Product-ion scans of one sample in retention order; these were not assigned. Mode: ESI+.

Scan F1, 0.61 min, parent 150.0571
<peaks>
80.001 [9],
80.985 [15],
92.004 [8],
93.012 [47],
94.018 [7],
106.022 [25],
107.030 [14],
108.003 [18],
109.010 [18],
110.018 [6],
120.004 [7],
122.020 [17],
123.027 [6],
124.037 [6],
126.017 [6],
132.044 [17],
133.017 [5],
133.050 [7],
134.023 [15],
135.030 [6],
148.078 [11],
150.057 [100]
</peaks>

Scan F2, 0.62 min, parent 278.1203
<peaks>
94.019 [6],
96.036 [12],
98.931 [6],
119.010 [6],
120.042 [6],
123.006 [22],
131.012 [6],
136.988 [6],
137.023 [34],
149.027 [7],
165.023 [13],
170.029 [9],
183.053 [8],
189.063 [6],
201.065 [31],
202.065 [7],
216.041 [23],
232.109 [18],
260.108 [42],
276.106 [20],
276.139 [8],
278.121 [100]
</peaks>

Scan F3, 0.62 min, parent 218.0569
<peaks>
80.986 [3],
98.931 [3],
107.032 [5],
132.043 [18],
133.048 [3],
138.019 [4],
144.046 [12],
146.026 [4],
146.061 [13],
148.028 [4],
151.029 [10],
157.052 [4],
158.062 [3],
160.031 [6],
172.046 [9],
173.048 [4],
174.061 [14],
175.034 [4],
188.043 [14],
190.058 [13],
216.078 [11],
218.057 [100]
</peaks>

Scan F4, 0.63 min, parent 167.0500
<peaks>
80.001 [9],
94.021 [3],
104.009 [2],
107.019 [14],
108.002 [6],
108.026 [6],
109.010 [100],
109.033 [4],
110.016 [9],
119.021 [10],
121.037 [7],
122.021 [23],
123.029 [13],
124.036 [2],
126.988 [2],
131.023 [2],
133.015 [6],
138.019 [4],
148.040 [3],
149.038 [3],
150.058 [3],
165.073 [3]
</peaks>

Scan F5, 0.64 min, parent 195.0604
<peaks>
83.012 [7],
96.000 [3],
107.031 [3],
108.999 [3],
110.030 [23],
114.014 [3],
120.042 [2],
122.022 [2],
123.004 [12],
123.029 [2],
124.011 [5],
134.023 [6],
136.040 [8],
138.030 [100],
139.033 [7],
148.041 [2],
149.012 [2],
150.057 [7],
178.057 [3],
195.060 [30]
</peaks>

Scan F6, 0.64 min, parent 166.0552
<peaks>
80.001 [11],
94.020 [4],
107.019 [7],
108.002 [5],
108.027 [4],
109.010 [100],
110.016 [10],
119.021 [6],
120.041 [6],
121.039 [4],
122.021 [20],
123.028 [12],
126.988 [4],
133.015 [4],
134.024 [4],
136.039 [7],
138.020 [4],
148.041 [3],
150.057 [3],
164.022 [3],
164.075 [19],
166.055 [25]
</peaks>

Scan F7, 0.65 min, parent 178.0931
<peaks>
92.004 [5],
106.023 [6],
107.031 [60],
108.002 [5],
108.038 [33],
117.017 [5],
120.041 [48],
121.049 [18],
122.021 [8],
125.008 [5],
132.043 [45],
133.014 [6],
133.050 [13],
134.023 [10],
134.059 [7],
136.039 [11],
148.042 [6],
150.021 [6],
150.057 [5],
160.043 [8],
165.047 [8],
178.093 [100]
</peaks>

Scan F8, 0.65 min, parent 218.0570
<peaks>
98.932 [6],
107.030 [5],
116.948 [5],
120.041 [6],
131.034 [4],
132.043 [19],
133.048 [4],
144.046 [14],
146.062 [14],
148.029 [6],
151.029 [11],
158.063 [5],
160.037 [5],
162.059 [5],
164.038 [4],
172.045 [8],
174.061 [15],
176.040 [5],
188.042 [11],
190.058 [11],
216.077 [18],
218.057 [100]
</peaks>

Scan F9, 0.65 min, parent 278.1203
<peaks>
94.021 [8],
98.932 [12],
120.040 [8],
123.005 [22],
136.039 [9],
137.024 [20],
145.039 [9],
149.027 [9],
160.030 [8],
161.029 [8],
162.058 [8],
165.023 [17],
183.051 [8],
200.068 [8],
201.066 [20],
216.042 [19],
216.074 [10],
232.111 [14],
260.109 [32],
276.106 [29],
276.137 [13],
278.122 [100]
</peaks>

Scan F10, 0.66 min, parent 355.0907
<peaks>
116.993 [3],
135.008 [15],
144.994 [14],
147.042 [2],
163.007 [100],
164.011 [10],
178.043 [10],
180.073 [2],
224.055 [6],
244.108 [3]
</peaks>

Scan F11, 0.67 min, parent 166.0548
<peaks>
80.001 [14],
94.019 [8],
106.022 [7],
107.019 [9],
108.002 [11],
109.010 [100],
109.033 [7],
110.017 [14],
119.020 [11],
120.041 [9],
121.038 [7],
122.021 [27],
123.028 [23],
131.036 [7],
133.016 [8],
134.023 [11],
136.039 [21],
138.019 [9],
148.041 [13],
164.021 [14],
164.075 [77],
166.055 [41]
</peaks>

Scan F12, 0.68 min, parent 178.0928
<peaks>
80.985 [77],
92.004 [10],
100.032 [9],
106.023 [8],
107.031 [71],
108.002 [10],
108.038 [38],
120.041 [44],
121.048 [19],
122.021 [12],
123.028 [19],
131.024 [8],
132.044 [45],
133.048 [12],
134.059 [10],
136.039 [15],
146.060 [7],
148.041 [9],
160.044 [8],
165.047 [8],
176.075 [9],
178.093 [100]
</peaks>

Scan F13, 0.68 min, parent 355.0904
<peaks>
116.993 [3],
135.007 [16],
144.994 [14],
163.007 [100],
164.010 [11],
165.019 [2],
178.043 [9],
180.073 [2],
224.054 [5],
244.107 [4]
</peaks>

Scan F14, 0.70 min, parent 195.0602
<peaks>
83.013 [6],
107.031 [3],
108.998 [3],
110.030 [23],
123.004 [13],
125.023 [2],
136.039 [4],
138.030 [100],
139.034 [6],
150.058 [5],
193.070 [3],
195.060 [27]
</peaks>

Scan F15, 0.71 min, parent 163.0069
<peaks>
88.992 [97],
94.020 [29],
106.021 [20],
108.038 [20],
109.010 [45],
116.994 [32],
118.025 [20],
120.041 [28],
122.021 [54],
123.029 [42],
133.015 [25],
134.023 [49],
135.007 [57],
135.055 [27],
136.039 [100],
145.041 [20],
147.034 [23],
147.987 [29],
148.042 [70],
148.995 [33],
149.048 [30],
161.039 [50]
</peaks>

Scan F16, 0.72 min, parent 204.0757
<peaks>
107.031 [32],
108.003 [9],
120.041 [11],
126.016 [11],
130.027 [13],
132.043 [23],
133.015 [11],
134.023 [50],
141.056 [9],
144.046 [22],
146.026 [11],
146.060 [18],
148.041 [22],
158.028 [9],
158.064 [25],
160.044 [17],
162.023 [9],
174.060 [10],
176.077 [21],
202.060 [37],
202.096 [10],
204.076 [100]
</peaks>

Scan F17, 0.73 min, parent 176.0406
<peaks>
80.985 [100],
81.989 [4],
92.004 [3],
94.020 [2],
95.999 [3],
107.031 [16],
108.036 [3],
111.997 [2],
120.041 [4],
122.021 [4],
125.009 [9],
130.026 [6],
131.034 [7],
132.043 [8],
134.023 [2],
144.046 [24],
145.050 [3],
146.061 [7],
160.033 [4],
173.054 [5],
174.061 [50],
176.041 [3]
</peaks>

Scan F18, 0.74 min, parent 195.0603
<peaks>
83.012 [5],
107.031 [3],
108.998 [4],
110.030 [20],
123.003 [13],
136.038 [3],
138.030 [100],
139.033 [8],
148.041 [2],
150.057 [4],
193.070 [2],
195.060 [28]
</peaks>

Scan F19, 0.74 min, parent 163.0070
<peaks>
88.993 [100],
94.020 [9],
106.023 [8],
107.007 [7],
107.031 [9],
109.010 [16],
116.993 [28],
120.041 [11],
122.021 [22],
123.028 [15],
133.040 [9],
134.023 [20],
135.007 [34],
136.039 [28],
146.026 [9],
147.033 [8],
147.988 [13],
148.041 [30],
148.993 [9],
149.049 [20],
161.038 [20],
163.010 [10]
</peaks>

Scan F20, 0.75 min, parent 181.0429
<peaks>
94.019 [15],
107.031 [18],
108.002 [71],
109.009 [21],
110.031 [27],
122.021 [76],
123.005 [18],
123.028 [85],
124.034 [27],
133.014 [16],
134.024 [33],
136.039 [41],
137.046 [19],
138.029 [100],
146.024 [14],
147.034 [16],
162.060 [19],
163.029 [15],
164.038 [18],
165.047 [14],
179.090 [14],
181.044 [51]
</peaks>

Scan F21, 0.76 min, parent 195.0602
<peaks>
83.013 [6],
107.030 [2],
108.999 [4],
110.030 [23],
123.004 [13],
134.024 [3],
136.039 [5],
138.030 [100],
139.033 [7],
148.041 [3],
150.057 [5],
193.072 [2],
195.060 [28]
</peaks>

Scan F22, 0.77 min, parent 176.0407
<peaks>
80.985 [38],
81.989 [2],
92.004 [4],
93.011 [4],
94.020 [5],
96.000 [2],
107.031 [18],
115.014 [3],
120.040 [2],
125.009 [9],
130.027 [9],
131.035 [13],
132.043 [10],
144.046 [46],
145.050 [9],
146.061 [8],
173.053 [9],
174.061 [100]
</peaks>

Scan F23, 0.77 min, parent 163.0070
<peaks>
88.992 [100],
94.020 [7],
107.007 [7],
109.011 [8],
116.993 [38],
120.042 [10],
122.021 [14],
123.029 [16],
133.015 [11],
133.039 [7],
134.024 [17],
135.007 [27],
136.039 [20],
144.992 [8],
145.040 [6],
147.034 [9],
147.988 [11],
148.040 [19],
148.993 [8],
149.049 [13],
161.039 [53],
163.011 [11]
</peaks>

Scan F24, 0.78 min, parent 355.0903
<peaks>
116.993 [4],
135.007 [15],
144.993 [13],
163.007 [100],
164.010 [9]
</peaks>

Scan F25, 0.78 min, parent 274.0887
<peaks>
120.041 [4],
138.030 [20],
158.064 [3],
170.029 [4],
195.060 [39],
196.062 [5],
198.028 [4],
202.061 [4],
213.053 [3],
214.061 [3],
215.067 [7],
216.040 [16],
226.024 [3],
228.078 [4],
230.058 [4],
244.038 [15],
245.045 [3],
258.056 [9],
259.064 [79],
260.068 [11],
272.109 [6],
274.089 [100]
</peaks>

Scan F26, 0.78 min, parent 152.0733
<peaks>
80.001 [7],
80.985 [13],
92.004 [6],
93.013 [10],
95.999 [100],
106.022 [8],
107.022 [8],
108.003 [8],
109.010 [19],
110.018 [36],
111.025 [9],
122.021 [16],
123.028 [11],
124.036 [25],
126.016 [8],
134.023 [18],
135.029 [11],
139.027 [10],
141.004 [9],
148.042 [7],
150.057 [45],
152.074 [19]
</peaks>

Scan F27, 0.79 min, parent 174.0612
<peaks>
80.985 [10],
91.009 [1],
92.004 [3],
93.012 [3],
94.020 [3],
96.000 [1],
103.011 [1],
105.027 [1],
106.023 [1],
107.031 [15],
108.034 [1],
115.014 [2],
117.018 [1],
125.009 [9],
130.028 [9],
131.035 [12],
132.043 [8],
144.046 [44],
145.050 [6],
146.062 [9],
147.065 [1],
174.061 [100]
</peaks>

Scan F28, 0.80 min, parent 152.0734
<peaks>
80.000 [5],
80.986 [12],
93.012 [8],
94.019 [7],
96.000 [100],
97.004 [6],
106.022 [6],
107.020 [5],
108.001 [6],
109.011 [25],
110.018 [34],
111.026 [5],
122.021 [13],
123.028 [6],
124.037 [29],
126.016 [6],
134.023 [18],
135.029 [8],
139.028 [11],
141.006 [5],
150.058 [28],
152.074 [22]
</peaks>

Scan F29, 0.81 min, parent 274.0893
<peaks>
107.030 [5],
110.027 [5],
120.041 [8],
127.003 [6],
138.030 [23],
195.060 [51],
196.064 [7],
213.055 [5],
214.063 [4],
215.071 [8],
216.040 [12],
216.079 [5],
226.029 [5],
228.078 [5],
230.056 [5],
230.095 [4],
244.039 [11],
258.055 [7],
259.064 [72],
260.068 [9],
272.110 [12],
274.089 [100]
</peaks>

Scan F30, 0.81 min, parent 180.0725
<peaks>
80.985 [22],
107.030 [89],
108.002 [45],
108.038 [30],
109.010 [27],
120.041 [40],
121.047 [22],
122.021 [75],
123.029 [49],
132.044 [39],
133.016 [45],
134.022 [72],
134.060 [21],
136.040 [46],
147.034 [39],
150.021 [21],
150.057 [31],
160.043 [22],
162.059 [33],
178.055 [53],
178.092 [79],
180.073 [100]
</peaks>

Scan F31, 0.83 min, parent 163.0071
<peaks>
88.992 [100],
94.019 [9],
107.007 [7],
116.994 [30],
118.025 [10],
122.022 [14],
123.029 [13],
131.033 [10],
133.015 [8],
133.039 [7],
134.023 [10],
135.008 [35],
136.039 [22],
145.040 [6],
146.025 [11],
146.048 [6],
147.035 [10],
147.988 [9],
148.039 [16],
148.996 [6],
149.048 [11],
161.042 [13]
</peaks>

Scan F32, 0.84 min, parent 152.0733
<peaks>
80.001 [5],
80.984 [10],
93.012 [7],
94.018 [8],
96.000 [100],
97.002 [4],
108.004 [9],
109.011 [18],
110.019 [21],
111.028 [4],
122.022 [8],
123.029 [10],
124.037 [11],
126.016 [5],
134.022 [19],
135.032 [7],
136.002 [12],
136.040 [5],
137.046 [5],
139.027 [13],
150.057 [38],
152.073 [18]
</peaks>

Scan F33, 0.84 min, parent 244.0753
<peaks>
80.001 [7],
84.033 [3],
108.002 [91],
109.007 [7],
113.065 [5],
113.997 [3],
122.021 [21],
123.005 [100],
124.009 [7],
126.017 [10],
134.023 [8],
137.024 [3],
141.067 [6],
141.997 [22],
143.001 [2],
152.109 [2],
182.967 [2],
186.063 [2],
197.139 [4],
200.982 [3],
225.137 [6],
244.075 [93]
</peaks>

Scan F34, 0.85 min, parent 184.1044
<peaks>
80.985 [88],
91.008 [11],
95.004 [9],
98.017 [10],
104.064 [100],
108.000 [11],
109.032 [9],
118.979 [10],
122.021 [24],
123.029 [11],
126.051 [11],
126.999 [10],
136.040 [12],
137.043 [12],
138.019 [12],
140.111 [9],
144.979 [8],
147.060 [10],
164.037 [11],
182.051 [27],
182.125 [24],
184.105 [79]
</peaks>

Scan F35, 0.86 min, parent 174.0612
<peaks>
80.985 [8],
92.004 [4],
93.012 [3],
94.020 [4],
95.999 [2],
103.011 [2],
107.031 [19],
115.014 [2],
117.017 [2],
120.041 [2],
125.009 [9],
130.028 [9],
131.035 [12],
132.043 [8],
133.016 [2],
134.024 [2],
144.046 [44],
145.051 [5],
146.026 [2],
146.061 [10],
148.041 [6],
174.061 [100]
</peaks>

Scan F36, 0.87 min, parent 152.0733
<peaks>
80.001 [13],
80.986 [27],
93.012 [13],
93.985 [15],
94.018 [10],
96.000 [100],
106.023 [19],
108.002 [12],
109.011 [23],
110.018 [26],
122.021 [21],
123.028 [10],
124.035 [14],
126.015 [9],
134.023 [29],
134.061 [10],
135.029 [13],
136.003 [49],
136.061 [13],
139.026 [11],
150.057 [57],
152.074 [29]
</peaks>

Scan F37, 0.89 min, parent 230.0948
<peaks>
154.032 [2],
172.046 [6],
200.044 [33],
201.048 [4],
214.061 [3],
215.070 [100],
216.073 [13],
230.095 [59]
</peaks>

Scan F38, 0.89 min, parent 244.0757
<peaks>
108.003 [88],
109.008 [8],
122.021 [22],
123.005 [100],
124.008 [7],
126.017 [7],
134.023 [8],
137.024 [2],
141.996 [5],
244.075 [90]
</peaks>

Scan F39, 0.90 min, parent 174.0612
<peaks>
80.985 [8],
92.004 [3],
93.012 [3],
94.019 [5],
96.000 [4],
103.012 [2],
107.031 [18],
115.013 [2],
117.019 [2],
120.041 [6],
125.009 [9],
130.028 [8],
131.035 [16],
132.043 [9],
133.016 [2],
134.024 [5],
144.046 [45],
145.050 [6],
146.062 [9],
148.042 [5],
172.045 [2],
174.061 [100]
</peaks>

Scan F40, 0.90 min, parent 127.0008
<peaks>
80.986 [4],
108.986 [21],
127.000 [100]
</peaks>

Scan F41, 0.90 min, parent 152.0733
<peaks>
67.996 [12],
80.986 [46],
93.010 [27],
94.019 [22],
95.999 [100],
106.024 [18],
107.028 [26],
108.003 [27],
108.040 [21],
109.010 [27],
110.019 [52],
122.022 [21],
124.035 [16],
126.018 [12],
134.023 [36],
135.029 [16],
136.004 [29],
136.034 [14],
137.048 [14],
139.028 [13],
150.059 [72],
152.074 [33]
</peaks>

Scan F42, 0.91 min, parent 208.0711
<peaks>
108.010 [33],
122.021 [39],
126.999 [26],
132.044 [31],
133.016 [35],
134.022 [32],
136.040 [48],
146.025 [48],
146.062 [58],
147.032 [57],
148.040 [83],
150.057 [34],
160.043 [55],
162.022 [33],
162.059 [100],
163.064 [30],
164.040 [32],
164.074 [50],
190.058 [37],
206.055 [35],
206.092 [83],
208.072 [86]
</peaks>

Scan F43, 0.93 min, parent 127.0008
<peaks>
80.986 [5],
108.000 [4],
108.985 [19],
109.993 [5],
127.001 [100]
</peaks>

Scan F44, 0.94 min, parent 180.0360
<peaks>
88.992 [55],
106.024 [19],
107.031 [57],
111.998 [19],
116.994 [51],
120.041 [43],
122.020 [52],
123.029 [26],
132.044 [28],
134.024 [28],
135.007 [100],
136.038 [33],
138.030 [23],
144.994 [19],
147.034 [17],
148.042 [22],
150.058 [21],
160.043 [17],
162.058 [23],
163.007 [87],
178.058 [40],
178.093 [61]
</peaks>

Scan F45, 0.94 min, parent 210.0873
<peaks>
120.042 [23],
122.021 [32],
123.052 [48],
124.036 [29],
126.017 [34],
128.033 [52],
135.055 [61],
136.039 [40],
146.025 [40],
147.056 [29],
148.042 [48],
149.073 [56],
150.056 [30],
151.056 [22],
162.058 [42],
164.077 [68],
166.056 [22],
177.073 [34],
192.073 [40],
208.069 [33],
208.108 [50],
210.087 [100]
</peaks>

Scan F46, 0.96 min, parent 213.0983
<peaks>
80.001 [17],
91.008 [12],
103.011 [15],
108.002 [13],
120.040 [12],
121.026 [38],
122.045 [60],
123.052 [99],
126.018 [23],
135.055 [100],
136.061 [13],
139.052 [16],
147.058 [51],
148.064 [13],
149.074 [79],
150.076 [13],
151.053 [27],
165.072 [22],
166.056 [12],
177.073 [64],
201.015 [11],
213.098 [20]
</peaks>

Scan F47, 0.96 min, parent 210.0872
<peaks>
122.021 [16],
122.044 [16],
123.028 [21],
123.053 [28],
126.017 [29],
128.033 [46],
134.024 [25],
135.056 [35],
136.039 [30],
138.019 [18],
146.025 [17],
147.058 [29],
148.042 [39],
149.073 [34],
150.058 [18],
162.059 [24],
164.075 [56],
177.073 [20],
192.075 [22],
208.071 [34],
208.107 [37],
210.086 [100]
</peaks>

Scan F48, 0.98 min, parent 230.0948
<peaks>
154.033 [2],
172.045 [6],
200.044 [35],
201.048 [5],
214.062 [4],
215.070 [100],
216.073 [15],
230.095 [56]
</peaks>

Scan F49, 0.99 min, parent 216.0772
<peaks>
91.009 [14],
93.025 [17],
96.000 [13],
98.931 [15],
103.011 [38],
116.947 [10],
120.042 [13],
121.025 [100],
121.046 [7],
122.030 [9],
132.043 [7],
132.922 [12],
144.046 [10],
146.062 [8],
150.936 [11],
158.062 [7],
171.062 [9],
172.044 [7],
174.062 [12],
178.022 [9],
200.045 [7],
216.077 [46]
</peaks>

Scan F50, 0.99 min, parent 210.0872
<peaks>
96.000 [17],
122.021 [21],
123.027 [18],
124.037 [33],
126.017 [33],
128.032 [37],
134.024 [18],
135.055 [24],
136.039 [36],
146.025 [23],
148.043 [33],
149.048 [19],
149.075 [19],
150.057 [48],
162.060 [23],
164.039 [17],
164.076 [78],
166.058 [18],
192.074 [39],
208.072 [21],
208.107 [49],
210.087 [100]
</peaks>

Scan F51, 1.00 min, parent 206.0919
<peaks>
106.022 [7],
107.030 [26],
120.041 [11],
122.022 [9],
127.001 [61],
132.042 [15],
133.016 [9],
134.023 [56],
136.040 [9],
146.026 [11],
146.059 [10],
147.034 [8],
148.041 [100],
149.047 [20],
150.056 [9],
158.063 [7],
160.044 [20],
161.046 [7],
162.058 [19],
188.043 [6],
204.077 [37],
206.092 [79]
</peaks>

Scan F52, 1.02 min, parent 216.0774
<peaks>
80.986 [9],
91.009 [17],
93.024 [21],
95.999 [19],
98.931 [20],
103.012 [30],
107.031 [9],
108.002 [9],
116.945 [8],
120.042 [16],
121.026 [100],
122.028 [12],
132.921 [18],
139.050 [10],
144.045 [9],
150.933 [16],
158.062 [8],
160.043 [11],
164.039 [8],
174.062 [9],
190.058 [8],
216.077 [44]
</peaks>

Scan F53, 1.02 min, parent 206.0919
<peaks>
106.024 [7],
107.031 [31],
108.003 [7],
120.041 [14],
122.021 [6],
127.001 [50],
132.044 [16],
133.015 [7],
134.023 [70],
136.040 [6],
146.027 [11],
146.060 [11],
147.033 [8],
148.041 [100],
149.048 [27],
150.057 [11],
160.043 [20],
162.058 [17],
188.041 [11],
204.039 [8],
204.076 [34],
206.092 [94]
</peaks>

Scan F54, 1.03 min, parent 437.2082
<peaks>
98.052 [5],
110.030 [100],
111.032 [7],
120.041 [4],
141.067 [16],
155.059 [18],
156.044 [98],
157.047 [6],
163.008 [9],
169.067 [10],
181.079 [8],
192.051 [5],
195.060 [15],
196.066 [7],
209.076 [5],
211.083 [71],
212.086 [11],
227.090 [10],
391.197 [7],
434.171 [9],
435.176 [8],
437.207 [32]
</peaks>

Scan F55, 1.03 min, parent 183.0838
<peaks>
93.984 [10],
94.968 [13],
107.018 [10],
108.026 [66],
109.034 [100],
110.018 [13],
110.038 [12],
121.037 [58],
122.020 [10],
122.044 [30],
124.012 [34],
125.021 [10],
131.023 [26],
132.031 [95],
133.038 [18],
135.054 [14],
137.072 [9],
145.041 [28],
147.057 [62],
148.062 [14],
165.072 [33],
181.075 [14]
</peaks>

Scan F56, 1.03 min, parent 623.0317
<peaks>
163.008 [7],
289.926 [6],
331.939 [6],
393.960 [13],
413.970 [11],
415.966 [9],
455.982 [18],
457.980 [6],
475.988 [16],
477.984 [36],
540.004 [87],
541.003 [9],
558.017 [29],
623.033 [100]
</peaks>

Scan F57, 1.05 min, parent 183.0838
<peaks>
80.985 [9],
93.983 [9],
94.968 [15],
107.018 [20],
108.026 [90],
109.034 [100],
110.017 [10],
121.037 [49],
122.022 [8],
122.045 [21],
124.012 [77],
131.023 [19],
132.031 [88],
133.039 [12],
135.054 [17],
145.042 [21],
146.049 [18],
147.057 [82],
165.071 [33],
181.043 [23],
181.078 [13],
183.085 [9]
</peaks>

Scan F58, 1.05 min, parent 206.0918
<peaks>
106.023 [6],
107.031 [26],
120.042 [13],
122.022 [6],
127.001 [33],
127.038 [11],
132.042 [14],
133.015 [6],
134.023 [69],
135.027 [7],
146.025 [9],
146.061 [7],
148.041 [100],
149.047 [22],
150.058 [10],
160.042 [13],
161.045 [6],
162.060 [14],
176.076 [6],
188.042 [8],
204.077 [17],
206.092 [75]
</peaks>

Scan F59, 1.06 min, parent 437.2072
<peaks>
110.030 [80],
111.034 [5],
141.066 [16],
155.060 [9],
156.044 [100],
157.047 [10],
163.007 [8],
166.028 [4],
169.066 [8],
181.078 [5],
195.060 [14],
209.079 [4],
211.082 [53],
212.086 [7],
220.071 [4],
227.091 [11],
278.119 [4],
391.195 [4],
419.196 [7],
434.173 [8],
435.177 [7],
437.208 [23]
</peaks>

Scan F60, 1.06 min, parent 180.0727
<peaks>
80.986 [15],
107.029 [18],
108.002 [15],
108.027 [20],
109.011 [52],
109.034 [31],
110.018 [39],
120.041 [14],
121.038 [19],
122.021 [16],
123.028 [10],
124.012 [98],
132.033 [33],
133.013 [10],
134.024 [43],
136.039 [18],
137.035 [17],
147.032 [13],
147.057 [21],
178.057 [23],
178.093 [25],
180.073 [100]
</peaks>

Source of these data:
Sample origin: Pseudomonas fluorescens
Acquired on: impact HD
Time: day 0
Material: ground coffee culture extract
Extract: 50% methanol in water
Study: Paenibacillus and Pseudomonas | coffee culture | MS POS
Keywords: Coffee, Microbial culture
